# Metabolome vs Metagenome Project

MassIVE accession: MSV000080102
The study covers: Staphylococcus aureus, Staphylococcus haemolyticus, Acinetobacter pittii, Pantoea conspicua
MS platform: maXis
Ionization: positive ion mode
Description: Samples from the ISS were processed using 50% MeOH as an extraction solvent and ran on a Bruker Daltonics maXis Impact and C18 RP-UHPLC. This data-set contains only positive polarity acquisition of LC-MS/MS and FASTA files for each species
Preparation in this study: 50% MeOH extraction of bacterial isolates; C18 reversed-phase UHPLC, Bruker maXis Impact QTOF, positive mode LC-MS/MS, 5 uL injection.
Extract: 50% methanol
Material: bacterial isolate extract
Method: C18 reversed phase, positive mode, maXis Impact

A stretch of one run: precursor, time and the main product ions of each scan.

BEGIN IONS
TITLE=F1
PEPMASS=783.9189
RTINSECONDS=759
783.916 100
679.454 24
699.530 22
380.762 18
750.793 18
750.836 18
158.977 16
712.854 16
751.337 16
779.418 16
781.045 16
367.245 15
286.869 15
753.813 15
612.464 15
431.304 14
524.393 14
447.326 14
562.064 14
765.038 14
780.084 14
781.934 14
389.286 14
517.878 14
554.413 14
641.468 14
699.021 14
706.663 14
END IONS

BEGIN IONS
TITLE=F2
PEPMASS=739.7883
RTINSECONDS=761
739.790 100
554.906 37
736.546 34
380.769 31
700.017 29
351.250 28
389.278 27
729.059 27
564.416 26
612.951 26
700.253 26
167.131 25
478.825 25
603.447 25
508.369 24
448.790 24
102.077 23
680.847 23
247.843 23
468.854 23
313.226 22
468.002 22
554.405 22
267.198 22
371.273 22
624.455 22
END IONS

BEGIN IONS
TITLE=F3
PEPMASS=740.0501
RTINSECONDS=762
740.051 100
736.543 63
438.321 50
641.982 31
380.278 29
499.024 28
342.248 26
117.101 25
458.327 24
612.461 24
736.006 23
186.138 22
722.200 22
712.207 21
545.391 21
377.266 21
267.199 21
704.007 21
706.537 21
435.330 20
446.332 20
115.084 20
248.186 20
700.509 20
699.778 19
736.270 19
153.995 19
159.109 19
END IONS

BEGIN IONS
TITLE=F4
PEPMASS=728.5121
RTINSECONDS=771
728.515 100
692.485 54
467.822 49
454.654 45
554.909 42
715.885 37
244.178 35
429.783 35
306.214 33
687.487 33
725.520 33
450.303 33
456.309 31
400.379 31
725.999 31
576.316 30
701.475 30
726.772 30
183.115 29
725.090 29
689.271 29
175.137 28
392.948 28
712.485 28
435.970 27
174.127 27
437.221 27
467.855 27
END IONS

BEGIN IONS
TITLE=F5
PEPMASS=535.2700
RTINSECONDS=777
535.268 100
216.043 11
396.192 11
272.916 10
146.899 10
365.196 9
90.965 9
162.977 9
222.030 9
301.199 9
407.162 9
198.975 8
199.134 8
331.123 8
343.186 8
401.066 8
324.981 8
194.996 8
432.183 8
530.143 8
284.068 8
164.903 8
206.978 8
228.072 8
200.894 7
136.094 7
189.109 7
254.902 7
END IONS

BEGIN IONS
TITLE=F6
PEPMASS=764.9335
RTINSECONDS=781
764.931 100
435.904 73
670.891 70
495.278 54
342.185 50
761.406 42
545.317 41
735.815 39
157.086 37
591.694 37
124.070 37
449.912 36
458.759 36
729.161 36
750.424 36
548.813 35
380.216 35
761.926 35
616.957 34
648.040 33
410.244 33
415.921 33
703.733 33
762.200 33
409.726 32
464.953 32
533.292 32
180.038 32
END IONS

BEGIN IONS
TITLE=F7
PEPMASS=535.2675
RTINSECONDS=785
535.268 100
263.074 10
454.061 10
158.945 10
253.004 10
344.962 9
406.123 9
489.133 9
533.341 9
103.973 9
158.976 9
424.997 9
290.150 9
123.022 8
139.025 8
170.972 8
199.040 8
240.027 8
487.262 8
490.220 8
150.054 8
169.036 8
181.066 8
189.002 8
270.922 8
325.173 8
533.303 8
468.219 7
END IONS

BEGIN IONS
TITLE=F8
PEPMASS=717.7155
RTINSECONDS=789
717.717 100
715.459 80
410.252 57
703.213 51
380.236 48
612.403 47
576.051 45
715.652 44
425.256 43
416.930 42
87.059 41
217.145 40
576.488 40
390.249 39
409.755 39
714.216 39
485.420 39
572.008 39
351.713 39
526.683 39
714.698 37
714.994 37
671.429 36
389.243 36
474.303 36
715.218 35
459.280 35
713.716 35
END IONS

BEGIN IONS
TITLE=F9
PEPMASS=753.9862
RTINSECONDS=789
699.948 100
753.989 92
409.253 72
467.293 60
717.704 60
670.432 53
482.909 53
512.667 50
699.453 50
177.074 46
750.226 46
516.328 44
307.958 42
578.358 42
750.493 42
435.280 41
642.031 41
496.336 40
397.230 39
492.665 39
750.531 39
751.236 39
735.974 39
582.026 38
665.929 38
750.308 37
750.662 37
543.017 37
END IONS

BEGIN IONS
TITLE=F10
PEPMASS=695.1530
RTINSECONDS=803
695.148 100
554.313 48
692.147 44
554.806 37
447.244 35
525.290 32
612.855 27
693.143 27
466.955 26
474.255 25
409.219 25
331.179 24
517.302 24
510.071 24
663.035 23
693.217 23
381.199 22
493.269 22
377.204 22
556.967 22
397.213 22
670.926 21
372.194 21
438.734 21
273.157 21
681.136 21
516.298 20
532.770 20
END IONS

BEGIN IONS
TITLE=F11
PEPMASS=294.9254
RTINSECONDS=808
115.959 100
117.954 53
133.968 27
119.949 18
118.963 17
229.946 13
158.954 12
142.154 12
251.167 10
126.968 10
135.965 10
236.275 9
247.929 8
78.927 8
116.963 8
83.009 7
132.967 7
137.966 7
195.138 7
266.104 7
254.286 7
114.124 7
148.958 7
213.934 7
98.056 7
123.085 7
177.114 6
211.929 6
END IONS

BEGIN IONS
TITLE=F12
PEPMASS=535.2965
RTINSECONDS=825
535.296 100
101.066 12
110.026 12
146.998 12
373.225 12
439.840 11
207.014 11
295.695 11
423.506 11
201.988 11
447.149 11
302.201 11
441.764 11
354.147 10
167.027 10
486.325 10
162.992 10
220.989 9
532.326 9
327.206 9
351.201 9
192.020 9
447.199 9
533.307 9
371.278 9
146.923 8
479.122 8
346.068 8
END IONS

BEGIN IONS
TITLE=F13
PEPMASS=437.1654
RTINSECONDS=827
437.167 100
205.025 27
435.299 21
435.177 20
325.190 20
299.109 18
324.155 16
255.029 14
310.151 14
121.099 14
203.049 14
435.237 14
304.099 14
419.210 14
174.971 13
290.151 13
337.101 13
146.976 12
302.123 12
303.102 12
255.111 12
271.957 12
139.032 12
320.685 12
320.956 11
138.990 11
373.245 11
163.025 11
END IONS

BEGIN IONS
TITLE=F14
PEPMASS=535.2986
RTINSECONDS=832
535.296 100
301.201 21
162.995 20
533.348 15
134.997 12
68.992 12
533.278 12
262.944 11
271.096 11
451.062 11
325.195 10
191.992 10
216.025 10
315.175 10
532.355 9
297.687 9
199.049 9
422.180 9
453.721 9
127.034 9
463.238 9
289.124 8
344.992 8
362.908 8
233.057 8
423.206 8
239.010 8
267.057 8
END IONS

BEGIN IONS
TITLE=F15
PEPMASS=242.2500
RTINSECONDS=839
242.249 100
142.139 85
186.195 47
100.099 40
184.181 31
187.198 13
143.141 11
128.133 9
101.100 8
160.065 8
211.093 8
214.125 8
85.947 7
185.176 7
169.068 7
130.165 6
130.136 6
172.061 6
145.058 5
199.197 5
212.201 5
129.058 5
184.084 5
226.199 5
128.040 5
131.053 5
END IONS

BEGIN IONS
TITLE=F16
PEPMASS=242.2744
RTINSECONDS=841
142.153 100
242.275 87
186.214 47
100.107 39
184.198 32
130.153 19
143.156 15
187.218 7
185.200 6
198.216 5
86.932 4
76.991 3
156.072 3
168.171 3
128.140 3
186.122 3
136.054 3
144.090 3
173.112 3
201.078 3
48.045 3
196.106 3
101.001 3
117.067 3
173.081 3
204.003 3
156.173 3
214.123 3
END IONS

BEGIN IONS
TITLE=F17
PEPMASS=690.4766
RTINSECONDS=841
549.464 100
550.466 41
551.470 11
239.227 8
280.253 7
237.210 6
123.111 5
109.096 5
313.259 5
135.112 4
311.246 4
97.097 3
95.081 3
137.125 3
111.112 2
81.066 2
219.202 2
240.231 2
163.141 2
121.095 2
225.214 2
238.216 2
125.127 2
149.128 1
221.218 1
211.198 1
282.266 1
294.264 1
END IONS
